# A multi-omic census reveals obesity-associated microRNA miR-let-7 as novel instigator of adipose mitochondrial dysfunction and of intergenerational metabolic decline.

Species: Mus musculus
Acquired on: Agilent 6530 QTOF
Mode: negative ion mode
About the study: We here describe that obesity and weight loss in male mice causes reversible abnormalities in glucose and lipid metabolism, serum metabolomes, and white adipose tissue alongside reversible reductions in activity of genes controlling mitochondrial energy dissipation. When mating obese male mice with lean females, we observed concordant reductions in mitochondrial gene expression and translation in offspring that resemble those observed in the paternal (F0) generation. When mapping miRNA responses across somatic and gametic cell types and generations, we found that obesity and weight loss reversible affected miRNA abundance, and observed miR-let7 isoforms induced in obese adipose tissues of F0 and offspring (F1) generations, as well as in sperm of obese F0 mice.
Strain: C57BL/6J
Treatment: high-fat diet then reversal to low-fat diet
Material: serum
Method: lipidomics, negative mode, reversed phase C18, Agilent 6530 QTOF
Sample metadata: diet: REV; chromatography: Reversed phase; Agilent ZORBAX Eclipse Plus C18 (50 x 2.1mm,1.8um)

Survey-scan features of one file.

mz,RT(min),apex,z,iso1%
461.222,2.83,2.4e3,-,-
469.259,2.83,1.7e3,-,-
692.413,2.83,1.5e3,-,-
440.229,2.83,1.4e3,-,-
388.213,2.83,2.9e3,-,-
401.213,2.83,2.1e3,-,-
371.221,2.83,1.4e3,-,-
644.366,2.83,1.3e3,-,-
574.249,2.83,1.2e3,-,-
707.230,2.83,1.2e3,-,-
291.203,2.84,2.1e3,-,-
655.244,2.84,1.3e3,-,-
397.230,2.84,1.1e3,-,-
451.343,2.84,1.1e3,-,-
631.244,2.85,1.7e3,-,-
495.348,2.85,1.6e3,-,-
339.204,2.85,1.5e3,-,-
446.210,2.86,2.9e3,-,-
729.454,2.86,1.6e3,1,50
155.001,2.86,1.4e3,-,-
325.186,2.86,1.3e3,-,-
844.533,2.87,1.2e3,1,80
419.230,2.87,1.1e3,-,-
277.191,2.88,2.1e3,-,-
431.230,2.88,1.8e3,-,-
479.373,2.88,2.8e3,1,46
397.229,2.88,1.9e3,-,-
709.021,2.90,1.3e3,-,-
636.421,2.91,2.1e3,-,-
499.173,2.93,2.7e3,1,34
490.282,2.93,2.2e3,-,-
155.005,2.93,2.0e3,-,-
423.153,2.93,1.6e3,-,-
195.086,2.93,1.4e3,-,-
541.370,2.93,1.3e3,-,-
441.258,2.93,1.2e3,-,-
621.000,2.93,1.2e3,-,-
509.343,2.93,1.1e3,-,-
113.073,2.93,2.7e3,-,-
545.016,2.94,2.5e3,-,-
